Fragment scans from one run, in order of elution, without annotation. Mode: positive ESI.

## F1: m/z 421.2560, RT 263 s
59.0493 1
81.0698 1
91.0541 1
93.0698 1
95.0855 1
99.0439 1
107.0853 2
109.0644 1
109.1013 1
111.0803 1
123.0415 2
123.0802 2
125.0960 2
137.0595 2
167.0696 1
189.1117 1
227.1273 3
302.2836 2
305.1360 2
387.2007 3
403.2505 3
421.2596 100

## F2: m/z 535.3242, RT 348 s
67.0543 5
81.0698 7
93.0698 6
95.0855 7
97.1012 6
107.0855 8
109.0648 5
109.1011 6
111.0802 5
121.1010 5
123.0802 5
125.0960 11
163.1113 6
189.1124 6
193.1215 7
227.1268 7
273.1847 8
291.1958 5
319.1874 10
435.2755 6
517.3164 6
535.3245 100

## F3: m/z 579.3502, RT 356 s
67.0543 17
81.0698 16
83.0854 10
95.0854 16
97.1010 12
107.0854 14
109.1011 20
121.1011 9
123.0417 10
123.0803 9
125.0960 22
133.1010 9
151.1116 9
155.0104 11
163.1114 11
189.1118 9
209.0785 11
227.1273 16
337.1984 14
363.2138 22
407.2494 9
579.3466 100

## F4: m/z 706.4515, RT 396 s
67.0543 40
81.0699 46
83.0854 54
93.0699 43
95.0855 64
97.1011 62
107.0854 100
109.1012 79
119.0855 39
121.1010 49
125.0960 90
133.1011 39
135.0803 38
139.0753 40
149.0959 45
163.1115 44
189.1120 75
213.1274 39
227.1268 79
257.1535 49
465.2994 85
483.3095 87

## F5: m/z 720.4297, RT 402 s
71.0855 51
81.0698 58
83.0854 49
93.0698 49
95.0854 80
97.1010 63
107.0853 98
109.1010 72
119.0853 43
121.1010 53
125.0959 100
139.0752 83
153.0907 43
165.1270 45
184.0730 77
189.1120 92
201.0909 47
227.1274 82
289.1787 45
361.1788 53
479.2773 43
720.4308 57

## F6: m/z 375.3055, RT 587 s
53.0776 3
78.0292 3
89.0596 4
109.1011 5
122.9945 3
143.8594 4
157.0097 3
375.3053 100

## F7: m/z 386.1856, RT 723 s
90.9766 5
358.1907 100
359.1941 16
386.1838 9

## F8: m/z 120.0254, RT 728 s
59.0685 48
60.0767 62
74.0599 46
91.0541 100
93.0447 95
93.0697 62
117.9594 48

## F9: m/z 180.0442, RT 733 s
56.9650 66
57.9350 3
70.9418 3
72.9371 6
97.9913 34
98.9611 6
111.9682 17
113.9636 31
116.0018 18
116.9718 100
129.9788 9
131.9742 18
139.0178 8
139.9645 5
139.9878 82
147.0441 3
148.9616 6
152.9947 5
154.9900 10
155.9743 3
157.9737 6
171.9778 4

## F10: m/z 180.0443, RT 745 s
54.9471 3
56.9424 4
56.9650 31
70.9417 18
72.9370 12
88.9522 7
90.9476 4
97.9912 16
98.9612 3
111.9682 100
113.9635 54
116.0017 9
116.9717 40
129.9787 48
131.9741 30
139.9631 27
139.9878 24
146.9814 3
147.0439 4
152.9946 15
154.9899 9
157.9736 41

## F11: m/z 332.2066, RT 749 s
105.0333 10
113.0596 4
149.0595 100
150.0634 5
228.8735 7
236.8780 4
246.8841 11
253.8803 20
254.8873 6
264.8720 13
266.8728 5
267.8720 8
268.8685 18
276.8968 4
281.8758 7
282.8829 9
284.8843 4
285.8837 7
286.8802 20
308.8985 9
309.8670 7
309.8979 4

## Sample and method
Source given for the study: built environment
Mass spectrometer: Q Exactive
Material: plastic surface swab
Extract: 50% ethanol
Setting: office building
Surface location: couch
Method: C18 positive ESI Q Exactive Plus
Study: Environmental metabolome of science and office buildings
